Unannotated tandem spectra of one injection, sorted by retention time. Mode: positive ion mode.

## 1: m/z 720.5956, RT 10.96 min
184.0746	100
538.5235	28
556.5328	17
300.2924	13
185.0768	13
318.3027	11
539.5272	11
282.2809	10
264.2717	10
557.5391	8
577.5241	6
720.5878	6
718.5878	5
125.0009	5
520.5137	4
109.1021	4
256.2678	4
301.2945	3
578.5237	3
556.6130	3
186.0808	3
538.6356	3

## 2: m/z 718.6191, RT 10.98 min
184.0828	100
538.5461	28
556.5601	19
282.2947	10
300.3051	10
539.5511	7
239.2503	5
557.5651	5
318.3194	5
185.0851	5
540.5523	5
264.2831	5
319.3183	4
520.5371	4
265.2657	4
283.2971	4
125.0104	3
186.0963	3
577.5431	3
339.3050	3
135.1254	3
252.2883	2

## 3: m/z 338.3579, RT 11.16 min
338.3568	100
135.1243	47
121.1044	46
95.0900	42
114.0980	42
111.0865	39
303.3182	33
284.3097	29
98.1010	27
97.0714	27
142.1242	27
163.1545	26
184.1736	25
139.1174	24
100.0771	24
177.1741	23
128.1127	20
219.2227	19
254.2560	17
111.1199	17
117.0781	17
156.1864	17

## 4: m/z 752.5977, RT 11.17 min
184.0820	100
361.2902	33
185.0848	16
362.2950	13
146.9925	9
307.3110	8
203.1882	6
577.5665	6
363.3007	6
107.0886	6
569.4849	6
133.1046	5
95.0894	5
577.5356	5
392.3137	5
119.0925	5
135.1252	5
389.3270	5
607.6038	5
613.5917	5
131.0919	5
110.1067	5

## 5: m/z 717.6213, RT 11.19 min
184.0828	100
264.2811	37
518.5167	12
252.2812	10
265.2828	8
282.2936	8
536.5278	7
519.5237	7
185.0851	7
538.5435	5
125.0061	4
537.5328	4
506.5175	3
520.5322	3
300.3023	3
253.2848	3
577.5497	3
272.2701	2
698.5941	2
521.5459	2
507.5204	2
539.5486	2

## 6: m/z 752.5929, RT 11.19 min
184.0822	100
361.2906	13
185.0839	12
363.3012	9
186.0831	7
146.9881	6
392.3057	6
203.1895	5
91.0600	5
294.3255	4
307.3166	4
171.1281	4
163.1622	4
362.2903	4
129.0596	3
161.1371	3
287.2520	3
296.3064	3
749.6313	3
97.1073	3
337.2892	3
521.2891	3

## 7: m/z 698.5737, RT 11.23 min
184.0771	100
339.2967	16
264.2778	11
364.2666	8
236.9442	7
337.2883	6
125.0027	6
168.0715	6
333.7598	6
558.4383	6
266.2824	6
190.9120	5
449.1054	5
86.0673	5
99.9661	5
183.0974	5
169.0289	5
261.2314	5
550.8545	5
599.4891	5
155.1808	5
266.1798	5

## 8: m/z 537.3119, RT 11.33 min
537.3115	100
184.0694	10
264.2682	7
497.2761	6
425.3064	6
301.7657	5
535.3188	4
207.1805	4
319.1959	4
301.1652	4
306.9674	4
327.2472	4
109.1027	4
166.1223	4
102.0894	4
199.9995	4
151.1477	4
321.2269	4
459.2654	4
525.0165	4
165.1630	4
316.9802	4

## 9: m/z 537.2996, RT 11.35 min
537.2975	100
311.2843	9
184.0701	7
169.0226	7
405.2036	6
307.2670	6
324.0581	5
535.3138	5
315.1461	5
211.1457	5
296.2492	5
375.7539	5
207.0642	4
489.5000	4
191.0953	4
99.0968	4
363.1729	4
262.2386	4
312.1503	4
534.4471	4
307.0928	4
263.2373	4

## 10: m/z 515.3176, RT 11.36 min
403.1931	100
291.0709	35
404.2003	32
347.1266	31
459.2545	24
197.0290	17
228.9357	15
515.3211	14
257.2554	11
513.3846	11
217.8529	11
236.1657	10
363.2259	10
405.2059	10
387.1961	10
408.2744	10
251.0714	10
111.1108	9
133.1105	9
263.9699	9
357.2237	9
147.1140	9

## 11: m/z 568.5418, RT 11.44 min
300.2739	100
282.2661	46
568.5370	36
301.2823	33
264.2598	25
149.0854	21
284.2791	17
283.2642	16
301.3137	16
123.0783	14
125.1243	14
175.1497	13
184.0655	13
327.2180	13
252.2587	13
463.9893	13
408.0844	12
221.2200	12
343.2077	12
533.3373	12
243.1328	12
293.1443	12

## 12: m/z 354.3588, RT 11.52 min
184.0653	100
354.3565	83
264.2552	53
265.2615	26
284.2821	22
124.9937	17
185.0690	11
98.9829	9
144.1400	9
170.1409	8
266.2721	8
166.0844	8
170.0838	8
166.0588	7
186.1233	7
299.2098	7
312.3090	7
285.2809	7
169.1080	6
263.1126	6
116.1082	6
140.9788	6

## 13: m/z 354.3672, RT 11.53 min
184.0699	100
354.3670	94
284.2904	46
264.2645	44
124.9968	25
265.2731	13
185.0720	12
266.2704	10
271.7892	7
285.2893	7
166.0546	6
352.4185	6
153.9957	6
203.1315	5
285.3388	5
270.1891	5
97.0796	5
98.9810	5
159.9777	5
275.2442	5
186.0748	5
352.3513	5

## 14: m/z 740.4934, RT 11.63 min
184.0666	100
599.4761	67
600.4833	24
603.5044	14
263.2267	13
337.2574	10
123.1118	7
601.4821	6
313.2646	6
175.1392	6
151.1436	6
207.1633	6
133.0935	5
147.1089	5
265.2357	5
306.2671	5
680.4434	5
597.4691	5
602.4793	4
600.6758	4
737.5515	4
137.1272	4

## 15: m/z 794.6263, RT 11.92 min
184.0837	100
185.0857	15
606.5837	12
186.0871	10
605.5856	8
607.5885	5
238.0972	5
125.0052	4
609.5266	4
146.9901	4
790.6634	3
341.3193	3
655.5972	3
224.1158	3
123.1248	2
794.6179	2
791.6740	2
339.3083	2
612.6058	2
352.3026	2
351.2363	2
267.2804	2

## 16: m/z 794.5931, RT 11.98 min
184.0756	100
185.0794	14
606.5568	11
186.0789	6
605.5550	6
146.9815	4
238.0874	4
222.0881	4
224.1080	3
607.5625	3
187.0825	3
609.4988	2
790.6403	2
792.5552	2
339.2940	2
341.3045	2
608.5617	2
791.6346	2
655.5777	2
353.2982	2
125.0032	2
296.2004	2

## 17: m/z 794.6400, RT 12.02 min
184.0848	100
606.5916	15
185.0878	13
186.0901	7
607.5929	5
224.1209	5
605.5898	4
146.9913	4
238.1002	3
655.6038	3
651.5694	3
791.6652	3
609.5188	3
794.6432	3
650.5659	2
354.3322	2
98.9918	2
351.2363	2
125.0072	2
790.6566	2
339.3085	2
267.2880	2

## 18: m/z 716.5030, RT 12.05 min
184.0684	100
575.4872	79
576.4880	29
577.4999	10
339.2809	6
265.2480	6
263.2292	6
337.2593	5
109.0988	5
149.1271	5
264.2634	5
237.2184	5
124.9963	4
313.2683	4
239.2313	4
185.0708	4
306.2686	4
282.2647	4
135.1143	3
578.5090	3
137.1342	3
179.1720	3

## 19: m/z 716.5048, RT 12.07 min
184.0688	100
575.4882	80
576.4886	38
577.4995	14
263.2306	9
306.2741	9
313.2628	6
109.0980	5
237.2134	5
239.2323	5
133.0967	5
95.0844	5
578.5089	5
184.1025	4
135.1150	4
341.2933	4
185.0686	4
339.2853	4
123.1137	4
221.2179	4
280.2504	4
337.2651	4

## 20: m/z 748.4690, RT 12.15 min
184.0593	100
385.2436	50
605.5027	18
386.2474	14
606.5046	9
279.2468	9
364.2335	7
185.0629	6
746.5521	6
607.4630	5
609.4732	5
266.2635	4
607.4962	4
359.2273	3
135.1069	3
361.2462	3
145.0900	3
265.2295	2
95.0779	2
119.0761	2
149.0847	2
387.2436	2

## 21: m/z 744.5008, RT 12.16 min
184.0592	100
605.5026	22
385.2434	17
603.4881	9
601.4692	9
606.5056	8
185.0618	7
364.2328	3
600.4641	3
604.4855	3
265.2326	3
602.4751	3
279.2466	3
124.9900	3
264.2495	2
135.1048	2
95.0787	2
133.0895	2
308.2678	2
131.0758	2
607.4983	2
313.2542	2

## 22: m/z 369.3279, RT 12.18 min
147.1057	100
161.1224	96
175.1354	38
105.0647	29
233.2133	28
229.1763	27
109.0945	26
193.1800	26
135.1107	25
369.3304	24
107.0772	24
201.1492	24
187.1367	23
189.1469	22
119.0793	22
121.0926	22
137.1242	21
95.0800	21
133.0916	19
203.1659	19
123.1078	19
149.1229	19

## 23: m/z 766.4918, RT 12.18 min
184.0617	100
625.4802	23
339.2674	11
185.0646	10
626.4819	10
627.4913	9
340.2699	5
341.2822	4
203.1662	3
124.9929	3
186.0662	3
105.0630	3
121.0921	3
623.4622	3
763.5613	2
95.0809	2
265.2358	2
628.5040	2
119.0788	2
133.0939	2
330.2560	2
117.0650	2

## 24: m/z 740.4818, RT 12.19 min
184.0618	100
601.4813	78
602.4845	25
599.4675	18
603.4890	17
600.4745	12
313.2521	11
185.0646	8
147.1048	6
306.2597	6
109.0946	6
361.2401	6
337.2530	5
95.0793	5
314.2554	5
133.0913	5
165.1500	5
186.0618	5
135.1080	5
265.2375	5
597.4817	4
161.1225	4

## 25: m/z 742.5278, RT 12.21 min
184.0708	100
601.5105	78
602.5112	34
603.5211	21
605.5400	18
306.2742	8
265.2482	8
135.1153	7
599.4928	7
263.2328	6
109.0984	5
339.2848	5
600.5005	5
149.1292	4
313.2707	4
95.0845	4
337.2684	4
604.5324	4
111.1158	4
308.2907	4
124.9982	3
185.0737	3

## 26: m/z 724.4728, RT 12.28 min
361.2461	100
184.0592	64
364.2320	35
362.2503	31
203.1638	20
279.2455	17
266.2612	15
269.2047	13
133.0881	11
583.4617	11
121.0924	9
365.2396	9
119.0774	8
147.1057	8
359.2325	7
135.1062	7
584.4720	7
149.1224	6
438.2629	6
585.4767	6
280.2493	6
267.2715	6

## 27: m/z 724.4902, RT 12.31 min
361.2552	100
184.0633	36
364.2408	33
362.2583	30
279.2531	21
266.2688	17
203.1679	11
269.2090	9
583.4790	9
133.0956	9
330.2617	8
365.2458	8
105.0636	7
135.1092	7
119.0792	7
185.0658	7
149.1253	7
109.0959	7
171.1093	7
121.0968	6
129.0481	6
280.2580	6

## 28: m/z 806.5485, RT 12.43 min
184.0694	100
146.9789	19
806.5483	10
623.4860	9
747.4766	7
601.5069	4
185.0733	4
748.4777	3
624.4886	3
627.5071	2
104.1037	1
625.4919	1
749.4821	1
124.9973	1
621.4659	1
602.5088	1

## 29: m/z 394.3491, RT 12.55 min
394.3496	100
184.0742	41
264.2679	16
134.0968	12
323.2572	8
265.2735	6
125.0002	6
236.2409	4
322.2542	4
149.0208	3
252.1751	3
284.2892	3
185.0798	3
264.3191	3
135.0986	2
283.2278	2
255.1796	2
385.9969	2
109.0970	2
96.0891	2
265.3251	2
251.1944	2

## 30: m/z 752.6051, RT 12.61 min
361.2948	100
184.0846	90
362.2995	44
392.3158	39
359.2787	28
203.1939	22
611.5804	19
294.3343	16
387.3101	15
119.0920	15
129.0623	15
131.0936	15
146.9906	15
307.3173	14
121.1082	13
133.1110	12
360.2812	12
363.3080	11
269.2413	11
107.0914	10
95.0906	9
135.1236	9

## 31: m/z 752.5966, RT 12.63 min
361.2920	100
184.0833	53
362.2944	28
392.3122	22
203.1897	20
307.3147	18
359.2752	17
294.3318	14
611.5714	13
387.3109	12
389.3181	11
133.1082	10
185.0864	9
363.3068	9
360.2812	8
393.3155	8
364.2804	8
129.0683	8
269.2391	8
609.5569	7
612.5677	7
171.1264	7

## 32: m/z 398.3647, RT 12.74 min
184.0850	100
264.2814	36
215.1218	25
265.2903	23
396.3808	23
125.0052	21
250.2664	21
185.0890	17
164.0942	17
106.0682	17
147.1248	17
281.1538	17
200.0454	17
191.9366	16
285.1711	16
126.0018	15
262.2734	15
192.0192	15
209.1060	15
274.3428	15
309.2402	14
284.2755	14

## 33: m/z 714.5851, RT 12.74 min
577.5551	100
337.2952	59
184.0845	40
338.2991	16
378.2992	14
339.3168	13
575.5325	13
293.3018	13
239.2483	12
265.2665	11
135.1290	11
280.3144	8
578.5485	8
308.3181	7
109.1079	6
109.1332	6
313.2978	6
205.2093	6
221.2436	6
476.3748	5
294.3011	5
111.1322	5

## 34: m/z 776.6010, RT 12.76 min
184.0837	100
385.2947	36
185.0865	16
387.3076	11
307.3163	10
392.3147	10
386.3002	9
294.3293	8
389.3224	7
635.5734	7
125.0072	7
186.0879	6
773.6396	5
591.5635	5
637.5966	4
339.3052	4
119.0903	4
636.5741	4
107.0919	4
361.2961	4
393.3139	4
774.6291	4

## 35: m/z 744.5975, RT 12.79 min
184.0828	100
603.5635	43
605.5806	22
604.5658	20
606.5852	6
185.0864	5
265.2650	5
125.0071	4
308.3112	3
601.5453	3
742.6093	2
123.1230	2
95.0896	2
109.1066	2
149.1407	2
341.3217	2
267.2800	2
163.1576	1
263.2509	1
310.3260	1
602.5500	1
337.2928	1

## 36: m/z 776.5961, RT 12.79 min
184.0825	100
385.2921	26
185.0852	13
386.2942	12
392.3130	11
387.3089	10
389.3245	7
307.3140	6
393.3153	4
773.6316	4
466.3422	4
635.5795	3
639.6053	3
294.3334	3
339.2993	3
121.1094	3
125.0043	3
107.0958	3
295.3422	3
361.2832	3
159.1240	2
186.0858	2

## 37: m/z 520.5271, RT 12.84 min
264.2788	100
282.2871	33
265.2839	24
252.2770	18
184.0816	16
502.5266	15
254.2902	13
95.0914	11
253.2812	11
283.2970	10
148.0049	10
262.2572	10
490.5226	10
291.1262	9
271.1630	8
256.2935	8
236.2499	8
250.2622	8
203.1421	8
264.0856	8
185.0927	7
137.0992	7

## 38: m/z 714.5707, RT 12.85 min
577.5394	100
337.2860	79
184.0793	74
339.3033	42
378.2834	20
338.2898	20
575.5245	18
293.2947	13
109.1046	13
573.5570	13
298.3185	11
135.1225	10
265.2510	9
714.5792	9
306.2789	9
326.2879	8
161.1432	7
239.2432	7
280.2834	7
294.2958	7
711.4539	7
313.2740	7

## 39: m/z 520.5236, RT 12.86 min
264.2745	100
282.2819	31
265.2808	27
252.2743	20
283.2918	9
264.3131	9
253.2742	7
334.9310	6
271.1426	6
109.1031	5
91.0522	5
236.2431	5
256.2649	5
262.2773	5
151.1542	5
196.9803	5
431.4521	5
116.0050	4
262.2387	4
185.2154	4
197.0194	4
518.4063	4

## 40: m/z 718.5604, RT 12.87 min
577.5340	100
184.0785	69
578.5386	49
579.5449	15
185.0812	9
339.2979	8
282.2914	7
95.0885	7
239.2408	6
308.2994	6
135.1194	6
265.2597	6
165.1655	5
313.2863	5
338.2848	5
247.2439	5
378.2916	5
578.6914	4
121.1070	4
580.5457	4
267.2735	4
123.1206	4

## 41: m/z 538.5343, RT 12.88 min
264.2764	100
282.2856	21
265.2796	21
252.2751	11
253.2788	3
520.5229	3
236.2457	3
283.2896	3
256.2707	2
266.2811	2
135.1198	1
521.5244	1

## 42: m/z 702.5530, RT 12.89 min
339.2947	100
337.2768	66
364.2682	39
313.2772	35
266.2906	30
340.2986	28
184.0753	25
279.2726	21
561.5329	19
135.1184	14
338.2832	14
121.1030	12
95.0875	10
311.2589	9
390.2830	9
109.1024	9
261.2645	8
308.2964	8
267.2897	8
438.3010	8
365.2651	8
247.2484	7

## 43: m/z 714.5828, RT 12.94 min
184.0836	100
577.5497	76
337.2918	57
575.5389	29
338.2968	29
711.4614	17
675.4600	16
378.3037	15
151.1612	15
293.3035	15
339.3068	15
239.2503	14
306.2926	13
265.2654	13
576.5422	13
237.7298	11
97.1093	10
139.0806	10
266.3085	10
617.6414	10
217.0699	10
97.0769	9

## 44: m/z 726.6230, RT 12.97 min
337.3119	100
363.3284	80
361.3138	55
339.3253	53
364.3388	38
184.0956	29
95.0946	25
681.5530	24
392.3380	23
107.0966	23
164.0279	22
338.3067	22
266.3162	22
269.2639	21
109.1129	20
390.3161	20
307.3249	19
587.6158	18
585.5834	18
589.6176	17
294.3466	16
163.1630	15

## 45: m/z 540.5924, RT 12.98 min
264.2973	100
282.3090	25
265.3004	23
284.3254	17
252.2935	17
522.5844	13
266.3133	12
256.2914	10
523.5836	8
283.3103	7
285.3216	5
236.2646	4
520.5636	4
253.3006	4
257.2889	3
302.3398	2
254.3071	2
267.3126	2
504.5741	2
137.1461	2
91.0625	2
254.2798	2

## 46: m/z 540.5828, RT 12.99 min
264.2916	100
522.5702	28
265.2962	26
284.3209	22
282.3022	21
256.2846	18
266.3062	17
252.2908	10
523.5770	9
267.3110	7
257.2892	7
253.2937	6
283.3108	6
285.3232	5
254.3103	4
521.5608	3
540.5855	3
302.3265	3
524.5783	3
502.5324	3
165.1803	3
255.2716	3

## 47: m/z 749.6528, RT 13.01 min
184.0895	100
605.6029	45
361.3050	30
606.6075	24
607.6118	7
185.0932	7
307.3250	7
392.3307	6
265.2727	6
121.1117	5
308.3218	5
294.3416	5
341.3289	4
362.3125	4
269.2513	4
203.1965	4
149.1103	3
363.3215	3
389.3365	3
129.0654	3
109.1115	3
186.0927	3

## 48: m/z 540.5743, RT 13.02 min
264.2882	100
284.3163	31
256.2818	28
522.5629	25
265.2922	24
266.3023	19
282.3000	18
252.2849	10
523.5640	10
285.3174	8
302.3223	7
267.3079	4
253.2930	4
257.2860	4
97.1098	3
286.3235	3
283.2980	3
124.1279	3
254.3036	3
255.3025	3
504.5571	3
490.5265	2

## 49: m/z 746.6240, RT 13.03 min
184.0865	100
605.5947	52
603.5771	49
604.5826	27
606.5990	22
265.2732	10
185.0899	7
308.3170	6
607.6078	6
267.2851	5
135.1274	5
341.3298	4
109.1116	4
121.1119	4
125.0107	4
746.6309	4
339.3133	3
744.6475	3
266.2784	3
247.2612	3
263.2570	3
93.0769	2

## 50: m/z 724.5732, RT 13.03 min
184.0863	100
363.3140	69
623.4219	56
337.3007	50
567.3739	43
279.2878	40
361.3046	36
605.4057	36
364.2870	32
164.0193	29
339.3111	29
680.5023	28
551.3700	25
441.2756	24
493.2831	24
585.5677	23
661.4780	23
511.3008	21
512.3032	20
679.4955	20
417.2669	20
338.2973	19

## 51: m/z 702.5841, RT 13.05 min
339.3087	100
340.3132	26
364.2815	22
279.2842	14
313.2896	12
337.2927	11
135.1249	10
561.5557	9
266.3003	9
562.5611	8
265.2667	8
311.2715	7
95.0906	6
121.1107	5
341.3142	5
308.3093	5
184.0864	4
365.2831	4
97.0697	4
123.1250	4
109.1089	4
247.2551	3

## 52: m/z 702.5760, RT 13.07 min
339.3050	100
340.3078	26
364.2762	21
337.2880	13
279.2805	12
561.5458	10
266.2932	8
265.2630	8
313.2860	8
135.1246	7
308.3102	6
121.1067	6
341.3157	5
311.2725	5
184.0816	5
109.1074	4
280.2818	4
247.2530	4
149.1381	4
123.1248	4
438.3157	4
563.5588	4

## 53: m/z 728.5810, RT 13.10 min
339.2992	100
337.2844	70
184.0793	39
340.3052	32
338.2891	21
121.1044	21
392.3044	21
294.3243	21
390.2913	19
363.2989	19
109.1037	17
265.2548	14
95.0895	13
137.1387	13
364.3056	12
135.1156	12
364.2686	11
589.5651	10
587.5559	10
339.3608	9
306.2946	9
120.9686	9

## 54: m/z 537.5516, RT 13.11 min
264.2770	100
282.2877	48
265.2805	24
252.2763	14
284.3051	13
522.5436	10
256.2723	10
283.2907	8
299.3147	6
281.3029	5
266.2926	5
253.2803	5
236.2470	3
523.5468	3
504.5269	3
537.5519	3
146.8287	2
257.2845	2
302.3128	2
363.2148	2
175.0288	2
254.2867	2

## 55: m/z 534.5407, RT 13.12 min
282.2879	100
264.2764	68
299.3158	28
281.3031	17
280.2681	14
283.2903	12
252.2790	12
264.3279	9
207.2382	9
222.2106	9
109.1184	9
193.0973	8
250.9336	7
123.1229	7
221.2013	7
459.2282	7
520.5249	7
167.1461	7
278.2909	6
215.1647	6
489.4292	6
306.1623	6

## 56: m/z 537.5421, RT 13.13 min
264.2722	100
282.2829	45
265.2757	23
283.2844	17
284.3011	16
256.2654	14
252.2711	13
299.3094	12
266.2845	11
281.2983	8
523.5222	7
522.5295	6
300.3098	5
535.3304	5
302.3107	4
262.2530	3
107.0851	3
236.2399	3
265.3279	3
491.5228	3
254.2868	3
95.0869	2

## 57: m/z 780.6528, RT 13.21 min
184.0872	100
389.3372	46
387.3192	24
385.3120	16
146.9883	16
361.3029	16
95.0938	14
723.5587	14
577.5743	12
322.3646	10
390.3366	10
420.3590	10
599.5306	10
158.1200	9
121.1077	9
294.3465	9
129.0637	9
155.1149	9
307.3293	9
335.3396	9
359.2782	9
132.0984	9

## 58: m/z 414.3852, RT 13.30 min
414.3860	100
246.1992	14
368.3347	11
367.3511	9
119.0875	9
192.1533	8
169.1252	8
305.2475	8
172.1215	7
311.3763	7
399.3688	7
193.1687	7
292.1557	7
302.2508	7
183.1861	7
224.0390	7
146.0730	7
181.0328	7
216.1479	7
299.1761	7
339.1755	7
244.9361	7

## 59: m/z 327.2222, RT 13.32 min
327.2224	100
284.2902	19
256.2516	15
116.9709	12
95.0837	12
110.9599	11
212.8796	11
280.1809	11
233.8969	11
234.9878	11
258.8725	11
261.8928	10
259.1700	10
210.9288	10
149.0546	10
204.9727	10
158.9899	9
139.0670	9
132.0552	9
325.1755	9
213.1217	9
223.8698	9

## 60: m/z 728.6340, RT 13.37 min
337.3091	100
339.3239	71
149.1437	26
338.3104	26
591.5990	22
392.3313	20
363.3229	18
135.1310	18
587.6063	18
390.3267	16
307.3176	15
263.2636	14
109.1109	14
340.3263	14
184.0966	13
589.6046	13
336.3472	13
393.3256	12
292.3234	12
391.3317	11
167.1657	11
94.0325	11

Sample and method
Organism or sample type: Homo sapiens
Mass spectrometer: maXis
Material: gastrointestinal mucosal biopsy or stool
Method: organic extract, maXis
Title: Human dataset
Accession: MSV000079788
